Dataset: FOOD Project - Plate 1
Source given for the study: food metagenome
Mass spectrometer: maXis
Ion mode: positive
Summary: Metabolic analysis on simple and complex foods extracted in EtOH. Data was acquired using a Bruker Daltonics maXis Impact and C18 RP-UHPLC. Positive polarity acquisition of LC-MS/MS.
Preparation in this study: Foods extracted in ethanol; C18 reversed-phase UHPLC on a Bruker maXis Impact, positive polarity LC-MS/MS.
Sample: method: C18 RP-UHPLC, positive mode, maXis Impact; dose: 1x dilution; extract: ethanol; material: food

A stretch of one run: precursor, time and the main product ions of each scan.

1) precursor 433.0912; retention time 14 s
365.1053 100
203.0524 42
267.0457 23
366.1110 17
185.0419 17
204.0559 3

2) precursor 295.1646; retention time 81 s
164.0936 100
136.0620 87
86.0964 15
165.0944 9
165.0545 6
293.1910 4
120.0797 3

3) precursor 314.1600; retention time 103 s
314.1592 100
200.0910 31
140.1429 18
149.0583 10
105.0336 6
108.0463 5
312.1217 5
152.0719 5
186.0939 5

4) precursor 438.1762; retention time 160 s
219.0655 100
201.0551 14
147.0443 13
220.0697 13
173.0605 12
288.1234 9
70.0655 7
191.0693 7
438.1740 5
208.0974 5
436.1609 5
214.0858 4
306.1313 4
163.0770 3
177.0543 3
188.1060 3

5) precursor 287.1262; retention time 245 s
270.0523 100
242.0572 53
285.0759 52
153.0192 14
271.0574 14
243.0610 11
163.0393 7
287.1253 3

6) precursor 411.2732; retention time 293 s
411.2731 100
266.1400 14
409.0983 5
220.1270 5

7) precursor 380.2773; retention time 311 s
380.2779 100
378.2635 9
346.2733 7
364.2868 6
91.0556 5
362.2758 5

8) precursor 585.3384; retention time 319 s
216.1233 100
585.3373 25
123.1167 19
159.0644 15
371.2176 13
217.1265 9
242.1377 7
176.0921 5
324.2158 4
102.0895 4
202.1056 4
184.0749 4
298.2038 3

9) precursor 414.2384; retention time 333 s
411.2733 100
378.2631 73
412.2762 47
360.2497 45
379.2625 16
361.2519 9
414.2336 9
118.0838 5
412.1864 5

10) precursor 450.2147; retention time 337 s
133.0652 100
378.2628 78
140.0677 21
297.1337 19
379.2636 17
134.0688 10
151.0738 8
351.1848 6
378.2075 5
448.2330 4
319.1192 4

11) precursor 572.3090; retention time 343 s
184.0733 100
104.1068 28
572.3112 25
185.0763 5
554.3008 4
258.1100 4
124.9995 4
86.0959 3
536.3348 3

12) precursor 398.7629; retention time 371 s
362.2663 100
337.2051 95
363.2725 34
338.2066 26
355.2183 20
163.0159 16
319.1935 15
124.9994 13
339.2182 12
331.2192 11
184.0760 10
379.3135 8
86.0968 8
313.2053 7
216.9791 5
332.2150 4
320.2047 4
175.1481 3

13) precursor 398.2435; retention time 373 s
337.2046 100
362.2661 67
163.0160 18
319.1944 15
363.2723 14
331.2156 14
355.2171 13
338.2052 12
379.3145 12
86.0976 10
339.2227 9
313.2090 8
181.0260 7
332.2238 6
357.2367 6
184.0738 5
124.9996 5
380.3130 5

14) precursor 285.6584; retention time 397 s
184.0727 100
104.1067 69
216.9774 37
198.9690 35
131.0016 33
154.9409 30
190.9615 26
86.0948 21
112.9912 19
180.9553 18
149.0141 18
125.0019 17
172.9480 16
118.9210 14
228.9775 12
244.0278 12
136.9305 12
163.0186 12

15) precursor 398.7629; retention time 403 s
337.2056 100
319.1968 22
331.2173 18
338.2093 17
355.2162 17
163.0162 16
184.0715 13
379.3144 12
124.9999 12
86.0981 11
339.2143 8
313.2053 7
320.1992 5
216.9800 4
181.0267 4
332.2204 4
357.2229 3

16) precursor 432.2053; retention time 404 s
360.2515 100
361.2538 16
396.2276 13
398.2298 4

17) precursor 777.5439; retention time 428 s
184.0737 100
146.9820 59
721.4781 45
597.4866 42
575.5057 19
722.4839 15
598.4894 12
502.3272 8
86.0966 8
478.3298 6
576.5065 6
599.4913 4
164.9925 3
465.2385 3

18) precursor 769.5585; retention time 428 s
184.0733 100
758.5723 13
146.9823 10
721.4772 8
625.5244 8
759.5706 7
626.5245 5
185.0778 4
597.4769 4
502.3330 4
760.5900 3
473.1953 3
478.3317 3
125.0018 3

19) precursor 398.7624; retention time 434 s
337.2054 100
355.2172 20
338.2075 19
319.1927 17
163.0147 15
86.0964 13
331.2148 12
124.9999 11
339.2193 9
184.0724 8
313.2022 6
356.2188 4
216.9788 3
320.1981 3

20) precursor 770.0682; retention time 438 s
184.0737 100
146.9826 11
758.5701 9
721.4755 7
185.0783 6
626.5258 6
625.5198 4
502.3266 4
575.4965 4
597.4813 4
337.2729 3
722.4835 3
478.3340 3

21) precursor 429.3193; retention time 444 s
429.3195 100
337.2062 11
163.0164 6
413.2729 5

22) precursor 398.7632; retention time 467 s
337.2057 100
338.2086 21
319.1957 20
331.2155 17
355.2165 16
125.0006 14
163.0161 13
86.0962 9
184.0739 8
339.2190 8
313.2046 6
216.9810 4
320.1938 3
180.9598 3
181.0257 3

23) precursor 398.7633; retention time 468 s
337.2051 100
338.2099 22
163.0153 18
319.1940 17
355.2156 17
331.2167 16
86.0982 13
124.9994 12
184.0737 11
175.0160 7
339.2104 6
181.0253 4
313.2075 4
320.2005 4
332.2198 3

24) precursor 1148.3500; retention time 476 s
184.0737 100
780.5515 51
758.5684 36
781.5555 23
759.5740 16
721.4747 13
146.9814 9
782.5599 9
760.5831 6
597.4839 6
722.4805 5
185.0768 4
783.5659 4
598.4896 4

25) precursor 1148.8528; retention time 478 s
184.0740 100
780.5512 58
758.5696 45
781.5552 25
759.5768 20
721.4776 18
782.5582 13
146.9811 9
597.4888 8
760.5717 7
185.0772 7
722.4818 5
598.4899 3
783.5670 3
575.5079 3
264.2684 3

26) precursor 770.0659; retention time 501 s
184.0736 100
146.9816 11
625.5214 9
626.5242 9
758.5718 9
185.0773 7
721.4766 7
597.4911 6
337.2755 5
575.5015 4
627.5277 4
722.4815 3

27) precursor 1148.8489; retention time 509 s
184.0734 100
780.5532 47
758.5685 36
781.5552 20
759.5737 16
721.4797 13
782.5626 7
597.4861 7
146.9816 7
722.4789 6
760.5759 6
185.0763 6

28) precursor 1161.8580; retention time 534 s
184.0734 100
780.5530 49
758.5695 31
781.5560 22
806.5677 19
759.5723 16
721.4804 15
784.5847 11
782.5609 9
807.5681 8
146.9808 7
597.4844 7
722.4836 5
808.5748 5
785.5874 5
185.0768 5
786.5917 4
747.4918 4

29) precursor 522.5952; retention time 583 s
522.5967 100
520.5829 12

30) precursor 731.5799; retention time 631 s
731.5836 100
184.0738 35
321.2366 17
475.3409 9
729.5699 8
411.3428 6
322.2506 5
293.2119 5
615.4913 5

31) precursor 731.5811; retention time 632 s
731.5805 100
184.0737 49
321.2364 14
475.3493 8
615.4967 7
411.3436 7
322.2481 6
433.3303 6

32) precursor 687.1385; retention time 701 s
687.1387 100
447.2924 7
467.3043 5
371.2472 5
438.2826 4
621.4213 4
438.7924 4

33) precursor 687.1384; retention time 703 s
687.1385 100
409.2639 7
525.8510 6
447.2867 5
496.3419 5

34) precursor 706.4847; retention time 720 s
706.4868 100
409.2668 6
380.2485 6
563.3721 5
621.4246 5
467.3144 4
351.2256 4
389.2482 4
505.3323 4
447.2926 4
313.1986 3
438.2929 3
438.7970 3
371.2408 3
175.1332 3
291.2169 3
670.9586 3
409.7637 3

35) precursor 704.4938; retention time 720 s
467.3136 100
496.3293 93
447.2955 83
679.4612 82
621.4243 79
380.2480 71
438.2868 70
186.1251 69
505.3334 68
117.0906 67
331.2127 61
583.3935 45
429.2875 45
233.1736 44
313.1979 43
389.2574 43
563.3726 39
175.1345 38

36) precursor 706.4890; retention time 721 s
706.4855 100
447.2911 8
467.3094 6
563.3757 5
525.8510 5
583.4004 4
679.4599 4
554.3746 3
380.2465 3
409.2711 3
380.7503 3
389.2460 3
621.4050 3
438.2938 3
371.2411 3
680.4673 2
351.2226 2
496.3303 2

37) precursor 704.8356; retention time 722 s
438.2924 100
621.4200 99
496.3341 75
505.3235 66
467.3108 62
679.4553 58
447.2956 57
438.7898 57
563.3784 55
583.3895 55
525.3430 51
186.1262 50
380.7505 49
680.4709 48
380.2446 46
389.2473 44
525.8539 40
233.1760 39

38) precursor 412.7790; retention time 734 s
337.2056 100
338.2098 23
319.1943 19
339.2193 18
163.0161 18
355.2145 16
86.0965 13
125.0000 13
359.2469 10
184.0738 8
357.2310 7
341.2377 6
320.1992 4
321.2092 4
181.0272 3
172.9539 3
216.9771 3
360.2533 3

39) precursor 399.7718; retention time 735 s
339.2206 100
357.2313 35
331.2170 25
340.2236 21
163.0154 15
125.0005 13
321.2093 11
313.2057 10
86.0965 10
184.0728 8
358.2363 8
379.3138 7
190.9626 6
332.2228 6
216.9804 5
337.2048 5
349.2266 5
154.9424 5

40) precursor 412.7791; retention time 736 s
337.2056 100
339.2209 18
163.0159 17
319.1944 17
338.2076 16
355.2161 15
86.0965 11
359.2478 11
124.9985 10
357.2307 9
341.2367 9
184.0744 7
216.9779 5
320.2014 4
228.9801 4
154.9431 4
356.2230 3
172.9528 3

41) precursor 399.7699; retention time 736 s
339.2215 100
357.2319 41
331.2162 29
163.0155 25
340.2252 22
321.2105 16
313.2054 13
86.0964 13
125.0000 13
184.0741 10
358.2344 8
337.2034 7
136.9310 7
154.9422 7
332.2171 7
228.9778 6
181.0228 5
190.9626 5
